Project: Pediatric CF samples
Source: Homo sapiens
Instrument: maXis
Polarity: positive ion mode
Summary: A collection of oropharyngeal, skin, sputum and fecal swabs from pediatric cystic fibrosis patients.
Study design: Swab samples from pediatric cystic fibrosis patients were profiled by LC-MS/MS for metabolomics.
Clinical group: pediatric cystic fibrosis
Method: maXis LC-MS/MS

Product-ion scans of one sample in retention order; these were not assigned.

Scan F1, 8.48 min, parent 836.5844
m/z intensidad
119.0886 11
133.0854 12
229.2130 16
273.2405 34
327.1892 11
365.1375 29
495.2527 28
496.2563 10
497.2775 34
498.2731 16
503.2968 17
523.2827 28
536.2944 10
679.4010 24
819.5616 100
820.5588 57
821.5645 12
833.5458 11

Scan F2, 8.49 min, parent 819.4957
m/z intensidad
163.0741 2
175.1130 3
177.1100 2
184.0729 3
273.2409 4
292.8629 3
365.1367 4
505.2708 3
523.2596 3
541.3519 2
620.5251 3
663.9034 2
764.5683 2
815.5941 2
816.5350 2
817.4763 6
817.5412 5
819.4941 100

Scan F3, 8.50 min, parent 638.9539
m/z intensidad
117.0894 30
175.1317 35
176.1376 10
186.1217 13
215.1568 11
233.1753 35
291.2154 16
325.1960 85
326.1994 23
327.2022 14
337.1021 100
338.1073 21
349.2589 9
389.2546 8
447.2939 16
621.4216 12
637.2914 24
637.3961 8

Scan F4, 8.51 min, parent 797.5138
m/z intensidad
163.0739 2
184.0743 9
217.1035 3
325.1992 4
337.1069 9
367.1144 4
445.3204 8
451.2679 3
483.3740 4
484.3871 4
489.3362 6
490.3407 3
497.2577 3
601.3143 4
602.3071 3
776.5438 4
777.5469 3
797.5148 100

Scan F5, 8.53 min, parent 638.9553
m/z intensidad
117.0905 77
157.1219 19
175.1313 74
215.1456 18
215.1581 17
233.1747 80
291.2155 19
292.2191 15
302.2084 17
325.1922 67
337.1021 100
349.2593 20
389.2477 25
395.3633 17
505.3280 25
563.3737 19
621.4176 14
637.3051 25

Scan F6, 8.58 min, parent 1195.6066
m/z intensidad
601.3120 10
602.3115 4
617.2840 100
618.2866 30
619.2798 15
620.2840 4

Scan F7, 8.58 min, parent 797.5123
m/z intensidad
135.0408 3
184.0720 11
217.1044 11
283.2592 3
291.2343 4
323.0819 3
337.1020 17
338.1057 10
353.2122 3
401.2835 4
445.3144 7
481.2729 82
482.2790 24
551.3014 3
601.3074 10
602.3136 11
631.3389 4
797.5117 100

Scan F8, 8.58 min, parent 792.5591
m/z intensidad
141.1623 10
177.1094 8
184.0731 55
217.1032 14
229.2135 17
273.2389 14
319.1117 8
337.1028 33
338.1059 7
481.2733 100
482.2744 17
601.3119 23
605.5445 12
606.5527 11
635.3930 8
775.5284 37
776.5305 28
789.5178 9

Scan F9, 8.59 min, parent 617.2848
m/z intensidad
133.0849 8
149.0623 8
169.0626 7
203.0496 21
269.1378 14
318.0142 7
323.0841 7
334.1992 7
351.1429 12
481.2799 11
487.1685 9
543.2054 8
561.2333 10
562.2361 8
614.4236 12
615.2863 15
615.4276 40
617.2845 100

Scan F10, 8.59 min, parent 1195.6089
m/z intensidad
542.1841 3
579.3256 2
599.4238 3
601.3058 14
602.3103 3
617.2842 100
618.2253 2
618.2864 28
619.2848 8
620.2941 3
621.4062 3

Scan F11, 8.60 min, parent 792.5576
m/z intensidad
131.0687 6
133.0845 6
177.1098 7
184.0726 40
185.1921 5
337.1034 35
338.1059 7
481.2736 100
482.2784 26
503.3034 5
601.3011 9
605.5546 9
635.3745 5
775.5317 33
776.5309 21
789.4948 6
790.4827 5
790.5778 6

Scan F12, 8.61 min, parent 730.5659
m/z intensidad
89.0589 21
131.0689 13
133.0864 86
135.0890 10
149.0553 34
149.0899 10
177.1112 33
178.1143 13
184.0709 100
211.2412 24
221.1354 10
227.1230 13
228.1300 11
299.2916 15
339.2828 13
371.2305 11
713.5460 35
730.5578 31

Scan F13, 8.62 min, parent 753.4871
m/z intensidad
184.0750 10
193.0867 4
203.1827 4
229.1464 4
323.1055 5
362.2758 5
367.1091 7
389.3010 5
392.2813 5
401.2882 12
423.2346 4
445.3150 9
507.2639 5
601.3109 8
732.5255 4
751.3886 5
751.4724 4
753.4908 100

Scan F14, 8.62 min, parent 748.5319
m/z intensidad
95.0868 27
141.1669 14
177.1111 15
184.0727 100
229.2121 17
231.0619 13
273.2373 14
289.1919 13
337.2759 14
365.1356 16
435.2155 20
436.2207 14
601.3130 13
603.5312 18
606.5596 14
731.5076 76
733.5066 16
745.4647 14

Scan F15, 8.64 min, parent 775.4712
m/z intensidad
88.0505 4
115.0795 3
133.0852 5
143.1348 3
149.0580 4
184.0743 35
277.2295 3
283.2634 5
300.2839 9
376.1833 4
432.3146 5
435.1819 5
463.3134 5
519.7874 4
578.5215 4
601.3123 9
773.4446 5
775.4671 100

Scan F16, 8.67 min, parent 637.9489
m/z intensidad
115.0760 46
135.1010 19
173.1154 21
175.1309 14
231.1583 15
233.1763 12
239.1011 9
289.1983 10
291.2090 10
301.1902 8
325.1977 80
326.1993 19
329.2015 10
337.1019 100
338.1083 19
387.2405 12
447.2801 8
635.4074 16

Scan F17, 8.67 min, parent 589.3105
m/z intensidad
143.0360 22
189.0376 31
209.0547 23
227.0828 15
245.1034 24
263.0532 10
265.1168 14
267.0797 8
293.2193 8
309.0626 13
311.0743 14
323.1453 15
379.2088 61
397.2179 47
398.2157 13
499.1807 8
533.2438 34
589.3093 100

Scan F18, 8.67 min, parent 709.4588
m/z intensidad
109.1015 7
126.0872 6
134.1191 7
149.0622 10
184.0740 19
337.1090 14
338.1167 6
357.2582 6
365.1337 100
366.1400 21
367.1125 5
367.1460 5
395.2369 21
396.2390 12
401.2884 11
525.2692 6
707.4719 12
709.4597 86

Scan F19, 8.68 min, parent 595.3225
m/z intensidad
155.0686 7
162.9777 6
180.9885 57
198.9982 10
216.9950 5
219.0030 13
234.9989 28
237.0500 13
244.9842 14
262.9943 100
263.9963 9
275.0664 6
281.0047 6
293.1110 9
319.0536 20
337.0688 5
375.1155 6
449.1918 15

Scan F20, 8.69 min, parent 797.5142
m/z intensidad
184.0735 17
217.1067 3
218.1871 3
323.0869 6
337.1006 14
339.2571 3
367.1129 5
368.1218 3
401.2794 4
481.2754 19
481.3647 3
482.2804 6
483.3747 4
489.3424 3
589.3107 4
735.4904 3
795.5076 4
797.5107 100

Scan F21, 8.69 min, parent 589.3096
m/z intensidad
119.0527 11
143.0324 24
171.0265 16
209.0588 100
233.1034 16
245.0998 28
263.0584 10
265.1172 85
267.0822 11
309.0571 11
311.0791 12
321.1744 19
379.2135 27
397.2139 26
533.2136 21
587.4130 11
587.4555 15
589.3073 58

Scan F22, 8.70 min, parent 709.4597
m/z intensidad
127.1443 6
184.0727 20
245.1374 7
295.2248 7
323.0889 8
337.1043 16
338.1110 5
365.1322 100
366.1359 16
367.1086 5
368.3201 6
369.1513 5
395.2363 11
401.2849 11
528.4472 5
706.4708 11
707.4764 8
709.4644 73

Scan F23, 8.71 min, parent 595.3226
m/z intensidad
99.0071 26
152.9967 17
162.9769 23
180.9889 100
198.9988 40
216.9898 7
229.1414 6
235.0013 12
244.9786 9
262.9948 84
278.9851 7
319.0589 9
337.0720 9
375.1213 13
381.3441 8
393.1230 7
409.1152 9
465.2091 6

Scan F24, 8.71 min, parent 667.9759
m/z intensidad
117.0901 59
175.1338 54
215.1616 18
233.1732 71
283.2610 42
291.2138 53
325.2026 36
326.1988 16
331.2065 16
337.1013 18
349.2610 21
365.1341 81
366.1396 38
389.2464 33
563.3665 21
621.4062 16
665.4366 100
666.4375 40

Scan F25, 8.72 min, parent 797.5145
m/z intensidad
133.0907 3
141.1646 3
184.0713 15
185.7798 4
208.1375 3
272.1904 3
309.2729 4
311.2909 4
323.0825 4
337.1085 3
367.1127 4
425.2275 3
445.3072 9
481.2837 7
483.3755 5
636.3829 3
795.5581 6
797.5128 100

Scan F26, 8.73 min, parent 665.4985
m/z intensidad
108.0855 14
115.0751 14
117.0905 92
175.1319 100
233.1746 68
291.2160 30
325.1943 24
349.2633 21
365.1352 68
366.1352 16
367.2693 13
389.2496 21
407.2988 25
447.2854 17
505.3391 12
563.3843 14
621.4126 12
663.4580 24

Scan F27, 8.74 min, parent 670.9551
m/z intensidad
117.0929 23
157.1233 14
175.1324 53
186.1250 43
233.1741 38
244.1643 12
255.1548 13
283.2607 25
353.2377 13
365.1366 34
389.2518 30
447.2865 16
505.3372 14
563.3805 12
621.4095 15
668.4453 15
669.4185 13
670.9570 100

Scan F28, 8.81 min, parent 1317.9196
m/z intensidad
81.0696 11
129.1273 11
130.0751 12
175.1304 9
176.1402 11
184.0689 9
233.1653 14
273.1838 10
343.1818 9
404.2024 9
551.3205 10
664.8071 9
1042.4983 10
1312.9867 9
1313.7551 10
1314.9639 13
1315.6398 16
1317.9213 100

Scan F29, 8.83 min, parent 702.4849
m/z intensidad
141.1614 8
175.1321 9
184.0722 61
195.1211 6
233.1730 8
310.2818 7
311.2833 7
337.2761 10
365.1277 5
367.0604 6
371.2123 7
389.2457 5
447.2870 6
547.3334 6
563.3735 5
687.4872 8
699.4749 7
702.4830 100

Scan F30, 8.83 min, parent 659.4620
m/z intensidad
117.0897 3
233.1686 2
643.4482 13
644.4622 3
657.4526 100
659.4601 14

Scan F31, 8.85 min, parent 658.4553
m/z intensidad
98.0682 2
115.0736 3
133.0864 5
141.1622 2
157.1225 2
175.1277 2
209.1187 3
251.1290 2
261.1092 2
263.0662 2
265.1638 3
310.2641 2
327.0282 3
379.0619 2
389.2550 3
643.4493 3
644.4531 4
658.4561 100

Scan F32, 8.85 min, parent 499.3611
m/z intensidad
105.0326 8
107.0495 6
107.0826 4
109.0630 3
119.0482 5
129.0727 4
133.0256 4
163.0594 5
164.9512 4
189.1650 4
197.1031 4
243.1259 4
261.1113 5
269.1201 3
281.1880 4
402.1877 4
497.3612 21
499.3612 100

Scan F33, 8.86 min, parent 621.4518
m/z intensidad
87.0420 44
87.0672 25
99.0812 28
157.1199 56
175.1308 67
177.1111 29
203.1267 66
233.1717 62
261.1673 28
299.1973 27
309.2784 49
337.1083 41
341.0739 32
357.2544 54
367.2703 32
551.3222 100
618.4000 26
619.4403 68

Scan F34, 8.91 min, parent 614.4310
m/z intensidad
105.0343 5
119.0832 8
125.0023 6
135.0436 5
145.1080 6
169.0873 6
171.0614 6
293.0612 6
309.2773 5
310.2831 6
312.2828 7
337.1056 11
371.2189 11
435.3662 6
496.8260 6
599.4203 6
611.4097 6
614.4268 100

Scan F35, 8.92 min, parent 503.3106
m/z intensidad
149.0599 20
149.0977 10
177.0294 18
227.0544 20
227.0884 9
243.0368 47
255.1187 9
261.0497 10
271.1067 9
317.1104 21
373.1725 85
374.1790 22
375.1754 9
429.2350 58
430.2301 12
500.4006 16
501.3559 14
503.3065 100

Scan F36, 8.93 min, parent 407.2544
m/z intensidad
94.0723 6
118.9881 26
136.9995 100
139.0143 6
164.9720 8
164.9941 100
183.0066 18
193.0613 6
201.1071 5
243.1384 5
249.1300 6
252.1902 6
281.1621 6
283.2592 25
284.2704 6
318.1934 6
325.2693 5
347.1980 7

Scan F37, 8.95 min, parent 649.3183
m/z intensidad
133.0836 6
239.0193 5
267.0111 5
285.0229 5
295.0020 6
309.2766 45
310.2788 6
313.0208 16
331.0265 11
337.1025 100
338.1075 16
341.0843 4
369.0813 4
447.2021 7
595.2705 12
647.3584 5
647.4135 4
649.3152 42

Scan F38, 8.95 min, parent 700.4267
m/z intensidad
117.0903 26
163.0765 20
184.0738 22
231.0638 17
259.0591 23
309.2775 24
321.0591 23
331.0420 21
337.2659 13
349.0538 100
350.0540 14
351.0627 19
367.0665 66
369.0856 16
405.1183 14
423.1262 66
479.1884 26
621.4168 15

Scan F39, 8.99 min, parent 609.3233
m/z intensidad
309.2768 80
310.2781 24
311.2839 6
321.1317 6
327.2267 51
328.2314 5
349.1164 6
395.3633 5
413.3751 6
423.1226 6
479.1873 7
479.2581 16
497.1938 10
507.2594 8
509.2675 4
553.2633 41
554.2597 7
609.3218 100

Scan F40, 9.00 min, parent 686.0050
m/z intensidad
115.0794 17
117.0909 54
157.1234 36
175.1329 100
215.1690 18
233.1729 52
349.2606 19
351.0705 27
367.0636 16
367.2686 18
425.1379 17
510.4066 17
531.4111 18
541.3912 16
683.3161 17
683.4747 24
683.5553 22
684.3589 17

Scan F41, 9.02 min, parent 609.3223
m/z intensidad
121.0994 9
309.2757 100
310.2836 21
321.1267 7
327.2255 72
328.2250 10
360.2654 6
395.3655 23
405.1942 6
407.2047 7
413.3735 16
414.3765 11
479.2588 36
497.1963 11
507.2520 14
553.2571 18
607.4053 6
609.3214 61

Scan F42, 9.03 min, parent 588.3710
m/z intensidad
165.0186 8
190.9957 16
199.0284 3
209.0072 59
210.0096 3
211.0207 2
237.0020 100
238.0051 9
243.0159 4
255.0123 77
256.0158 7
257.0220 2
309.0516 2
311.0738 17
312.0801 2

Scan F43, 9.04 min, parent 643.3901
m/z intensidad
109.1003 4
221.1138 4
248.2918 4
249.0051 5
267.0132 26
285.0210 8
297.2746 4
313.0157 9
326.2051 3
331.0294 4
337.0961 9
369.0781 3
371.2087 3
456.2052 3
641.3363 5
641.4324 4
641.4776 5
643.3883 100

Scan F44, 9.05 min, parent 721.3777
m/z intensidad
102.0656 4
133.0844 5
184.0720 19
185.0758 4
311.0057 4
315.0359 4
331.2043 4
337.0546 4
337.1059 5
548.3455 4
619.3282 5
665.3220 7
718.4509 5
719.2986 4
719.3976 5
719.4397 5
719.4760 7
721.3730 100

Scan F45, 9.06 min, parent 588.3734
m/z intensidad
109.0999 2
165.0205 4
190.9978 16
192.0003 3
209.0071 43
210.0131 2
225.0046 2
227.0171 3
237.0012 100
238.0051 10
239.0083 4
255.0126 51
256.0154 7
273.0228 3
283.0779 3
311.0786 11
437.2207 2
585.4231 3

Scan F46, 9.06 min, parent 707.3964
m/z intensidad
184.0729 14
185.0772 4
195.1218 9
203.1800 4
229.2104 3
231.0594 4
273.2378 4
337.1047 12
351.0735 5
353.0686 4
357.2607 9
365.1349 34
366.1419 5
371.2170 4
377.3245 8
651.3484 6
705.3787 49
707.3943 100

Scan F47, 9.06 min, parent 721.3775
m/z intensidad
184.0723 28
199.1306 8
301.0117 4
306.2813 4
333.2411 4
337.1072 5
366.1352 5
367.0990 4
367.3242 4
497.3611 4
537.3386 4
665.3047 7
665.4417 4
666.3212 5
718.5102 4
719.3307 4
719.4374 8
721.3794 100

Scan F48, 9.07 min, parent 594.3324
m/z intensidad
187.1429 17
193.0428 13
199.1470 17
239.1434 17
337.1068 15
391.2041 16
437.2349 17
451.2543 17
463.1888 32
481.2035 22
482.2109 13
537.2699 79
538.2668 34
591.3168 15
591.4135 18
592.3328 16
592.4020 17
594.3323 100

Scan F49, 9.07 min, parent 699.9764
m/z intensidad
115.0766 22
117.0917 39
175.1314 74
186.1236 37
233.1744 38
351.0670 27
367.0637 52
369.0827 28
389.2567 35
423.1263 37
425.1426 54
447.2869 28
479.1881 32
563.3759 31
621.4201 28
679.4558 23
698.4613 35
699.9785 100

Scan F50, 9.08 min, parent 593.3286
m/z intensidad
142.1647 7
173.1299 7
187.1486 10
190.9986 7
191.9993 7
237.0011 17
333.1620 8
357.2672 12
371.2702 7
437.2280 10
439.2868 8
526.3791 8
537.2097 8
537.2714 14
538.2806 15
591.3127 18
591.3889 30
593.3306 100

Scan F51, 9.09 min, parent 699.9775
m/z intensidad
175.1334 34
186.1255 30
233.1707 61
244.1648 36
337.1011 41
351.0687 39
367.0672 85
423.1329 58
425.1425 100
447.2898 45
505.3279 66
553.2656 33
563.3820 31
621.4172 34
679.4558 51
687.4729 32
698.4725 46
699.9766 80

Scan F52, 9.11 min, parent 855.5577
m/z intensidad
178.1150 6
247.1635 7
253.1396 7
275.1566 10
283.2621 18
284.2610 9
309.1967 6
319.2158 7
453.2070 8
507.3692 7
551.3181 8
835.5620 7
837.5696 6
852.4703 10
853.4435 9
853.5226 8
853.5668 8
855.5554 100

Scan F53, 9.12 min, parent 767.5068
m/z intensidad
133.0866 16
145.1057 12
177.1118 16
184.0701 33
199.1295 15
199.1526 10
239.1480 11
317.0063 11
327.2249 19
337.1016 29
365.1338 27
436.2383 15
459.3350 11
582.4288 14
627.5193 10
628.5420 18
764.5476 20
767.4996 100

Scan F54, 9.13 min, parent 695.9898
m/z intensidad
115.0747 100
117.0901 51
157.1228 30
173.1158 25
175.1330 77
185.1167 32
231.1620 39
243.1576 35
251.1824 23
289.1993 25
337.1030 30
347.2348 24
447.2892 23
503.3134 35
505.3353 25
563.3785 23
693.3885 33
693.4265 27

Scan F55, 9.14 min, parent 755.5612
m/z intensidad
143.1029 8
146.9791 13
184.0712 100
291.1936 6
293.2161 7
318.2220 6
337.0991 11
379.3434 6
389.2962 6
401.2854 10
403.0645 6
403.2249 8
445.3193 6
596.5246 7
752.5305 9
753.4906 19
753.5472 21
755.5601 23

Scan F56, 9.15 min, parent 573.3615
m/z intensidad
89.0612 5
123.1156 4
139.0374 6
165.0181 25
167.0337 12
171.0281 6
183.0267 27
193.0128 10
209.0780 5
211.0228 25
227.1211 5
239.0160 24
257.0268 100
258.0266 17
337.0924 10
357.2586 4
571.3171 5
571.4004 9

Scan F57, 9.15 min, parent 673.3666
m/z intensidad
221.1370 4
279.2459 3
351.1397 4
407.1999 40
408.2018 8
499.2425 4
543.2293 5
556.4539 3
571.1536 3
571.2964 5
573.3029 4
617.2990 19
618.2994 5
670.4279 4
671.3672 3
671.4449 7
671.4756 7
673.3651 100

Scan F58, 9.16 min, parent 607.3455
m/z intensidad
133.0883 9
153.0178 16
171.0319 11
209.0800 24
307.1168 11
309.1277 18
309.2777 18
355.1350 15
411.2004 9
441.1302 9
477.2060 17
497.2013 40
498.2059 20
551.2801 26
553.2577 50
554.2618 27
605.3177 9
607.3445 100

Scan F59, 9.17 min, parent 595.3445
m/z intensidad
239.0211 1
257.0290 4
258.0354 2
259.0340 2
465.2098 5
466.1954 1
466.2235 1
481.1987 1
483.2176 2
493.2772 1
521.2701 2
522.2859 1
539.2809 20
540.2846 4
541.2922 2
593.3239 3
593.4068 1
595.3442 100

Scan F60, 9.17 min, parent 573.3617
m/z intensidad
157.0904 3
165.0200 21
167.0343 4
171.0301 15
183.0279 13
193.0138 3
199.0280 3
201.0342 3
211.0252 25
211.0888 3
229.0258 4
239.0168 15
243.0172 12
257.0292 100
258.0311 16
313.0864 3
337.1059 6
571.4058 4

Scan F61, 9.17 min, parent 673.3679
m/z intensidad
175.1319 2
269.1309 2
293.0262 3
306.0289 2
344.1719 3
363.2085 2
365.1395 2
379.2123 5
407.2011 50
408.2084 8
487.1691 6
488.1851 3
499.2396 4
543.2336 5
544.2349 2
571.3030 4
617.3052 8
673.3682 100

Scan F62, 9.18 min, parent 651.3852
m/z intensidad
109.1034 7
188.9900 5
207.0065 18
211.0941 5
232.9818 11
250.9979 15
263.0671 5
278.9893 100
279.9925 15
296.9995 14
335.0524 17
336.0583 5
337.1051 55
338.1063 7
353.0559 6
409.1219 6
419.1790 7
648.4293 5

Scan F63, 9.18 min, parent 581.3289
m/z intensidad
99.0114 4
171.0278 5
173.0366 5
174.0339 3
305.1383 11
306.1228 3
311.2906 4
395.1619 4
407.2011 9
408.2134 3
451.1920 4
479.2594 27
480.2584 10
481.2744 6
507.2520 17
525.2657 14
579.4033 5
581.3287 100

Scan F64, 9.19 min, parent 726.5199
m/z intensidad
117.0908 57
157.1249 20
175.1331 100
186.1221 19
215.1450 20
233.1722 79
291.2169 41
309.2815 15
349.2622 23
389.2549 35
407.2956 20
447.2947 19
465.3490 22
723.3857 18
723.4837 19
723.5320 19
724.4910 25
724.5504 25

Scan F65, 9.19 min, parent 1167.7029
m/z intensidad
132.0773 8
233.1420 8
425.2669 7
455.2691 10
462.8496 8
582.3308 14
593.3286 45
595.3429 100
596.3479 32
607.3462 17
608.3279 8
609.3317 8
614.9877 9
621.3799 9
673.3522 9
854.0784 8
1002.4329 9
1164.6942 8

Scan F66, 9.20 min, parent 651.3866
m/z intensidad
183.2161 5
207.0051 27
211.1313 6
232.9819 11
250.9958 13
251.9946 6
260.9781 7
269.0083 6
278.9895 100
279.9954 13
289.0424 6
296.9942 12
335.0521 23
337.1060 19
353.0607 23
409.1295 12
465.1923 5
649.4548 7

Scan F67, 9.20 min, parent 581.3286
m/z intensidad
105.0320 11
151.1086 10
172.0290 8
199.1366 9
229.1755 9
279.1523 8
305.1314 12
337.1014 21
395.3669 10
407.1995 9
452.1921 11
479.2601 29
480.2557 14
525.2594 10
578.6881 9
579.4235 10
579.4700 10
581.3292 100

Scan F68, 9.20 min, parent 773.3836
m/z intensidad
129.0588 6
179.0693 5
179.1165 5
184.0726 44
221.1414 5
292.2311 8
315.1071 6
331.0914 6
431.1085 6
437.0663 5
487.1736 12
490.1869 5
595.5045 5
643.2616 9
699.3209 6
769.4998 5
771.4636 8
773.3876 100

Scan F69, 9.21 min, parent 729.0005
m/z intensidad
117.0893 20
157.1232 13
175.1338 21
184.0732 19
215.1463 18
233.1741 24
244.1633 12
371.2325 12
389.2515 22
447.2957 21
505.3351 32
506.3438 12
563.3726 23
564.3850 11
725.5502 16
726.4705 36
727.4903 11
729.0010 100

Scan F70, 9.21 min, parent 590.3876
m/z intensidad
165.0351 10
183.0298 17
190.9958 26
209.0080 100
210.0145 10
211.0230 22
227.0146 17
237.0038 53
239.0154 17
255.0134 60
257.0291 67
258.0314 8
265.0702 19
283.0872 7
311.0758 8
339.1434 7
481.1994 15
537.2643 33

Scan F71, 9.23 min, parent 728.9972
m/z intensidad
117.0903 28
175.1326 32
184.0745 31
186.1238 15
206.1429 10
215.1444 18
233.1740 24
244.1628 22
389.2487 12
447.2903 18
505.3347 11
506.3393 10
563.3753 21
621.4168 14
726.0190 12
726.4769 22
726.5146 27
728.9971 100

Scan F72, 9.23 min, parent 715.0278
m/z intensidad
97.9744 27
117.0910 30
157.1188 36
175.1323 73
184.0694 45
227.1267 57
233.1757 100
415.2316 26
447.2948 33
507.3664 52
508.3589 27
625.3237 35
677.4658 30
701.5154 25
711.4664 27
711.5557 33
712.4072 30
712.5384 32

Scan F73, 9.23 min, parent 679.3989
m/z intensidad
132.0992 3
139.0750 2
213.1483 2
261.2520 2
295.0779 2
309.2779 6
310.2811 4
337.1061 5
338.1006 3
365.1328 19
366.1367 5
368.0621 3
547.2468 3
623.3399 6
624.3347 2
676.3745 3
677.3875 15
679.4009 100

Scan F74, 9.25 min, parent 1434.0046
m/z intensidad
81.0716 8
117.0905 12
159.1226 8
175.1318 7
209.1513 5
233.1629 6
247.2436 5
292.2110 6
317.2767 10
444.1974 5
523.3812 6
640.5259 7
1274.8779 5
1429.0380 7
1430.0378 13
1431.0464 9
1432.0225 10
1433.9974 100
